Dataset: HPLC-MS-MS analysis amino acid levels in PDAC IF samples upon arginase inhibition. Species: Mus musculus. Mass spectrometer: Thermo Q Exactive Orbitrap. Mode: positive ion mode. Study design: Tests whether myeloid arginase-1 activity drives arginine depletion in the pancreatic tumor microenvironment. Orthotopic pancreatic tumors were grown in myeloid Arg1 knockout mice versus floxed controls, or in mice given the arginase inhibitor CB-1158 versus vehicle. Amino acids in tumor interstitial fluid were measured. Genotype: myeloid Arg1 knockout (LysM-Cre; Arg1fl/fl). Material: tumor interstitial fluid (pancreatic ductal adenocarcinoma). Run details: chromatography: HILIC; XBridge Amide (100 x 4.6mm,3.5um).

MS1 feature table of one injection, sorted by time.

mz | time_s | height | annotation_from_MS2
64.0159 | 636 | 3.3e6 |
184.0731 | 648 | 3.8e7 | C5H15NO4P+
83.0603 | 648 | 3.9e6 |
81.0447 | 648 | 1.0e6 |
126.0218 | 653 | 4.2e6 |
83.0603 | 653 | 3.7e6 |
90.0549 | 653 | 1.9e6 |
186.9950 | 653 | 1.4e6 |
258.1098 | 653 | 1.1e6 |
148.0603 | 653 | 1.1e6 | glutamic acid, C5H9NO4 [M+H]+
202.9690 | 653 | 8.4e5 |
118.0861 | 655 | 1.8e7 |
176.1392 | 655 | 3.8e6 |
204.1228 | 655 | 3.8e6 | C9H18NO4+
132.0767 | 655 | 3.5e6 |
222.0290 | 655 | 3.3e6 |
162.1123 | 655 | 3.2e6 | C7H16NO3+
160.1331 | 655 | 1.4e6 |
104.1069 | 656 | 1.6e7 | C5H14NO [M]+
83.0603 | 658 | 4.1e6 |
118.0861 | 661 | 1.3e7 |
90.0549 | 661 | 1.8e6 |
123.0552 | 661 | 8.1e5 |
126.0219 | 674 | 1.9e6 |
104.1069 | 690 | 9.2e6 |
90.0549 | 697 | 1.8e6 |
75.0756 | 699 | 9.7e5 |
203.1501 | 702 | 3.9e6 |
114.0662 | 703 | 1.5e6 |
140.1078 | 711 | 6.8e7 |
139.1047 | 711 | 2.5e6 |
133.0971 | 711 | 2.2e6 |
75.0756 | 711 | 1.9e6 |
123.0552 | 711 | 8.0e5 |
121.0811 | 711 | 7.6e5 |
139.1109 | 711 | 6.8e5 |
122.0844 | 713 | 2.3e7 |
122.0970 | 713 | 8.6e6 |
83.0603 | 713 | 3.8e6 |
81.0447 | 713 | 9.1e5 |
